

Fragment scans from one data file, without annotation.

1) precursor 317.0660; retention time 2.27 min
317.066   10000
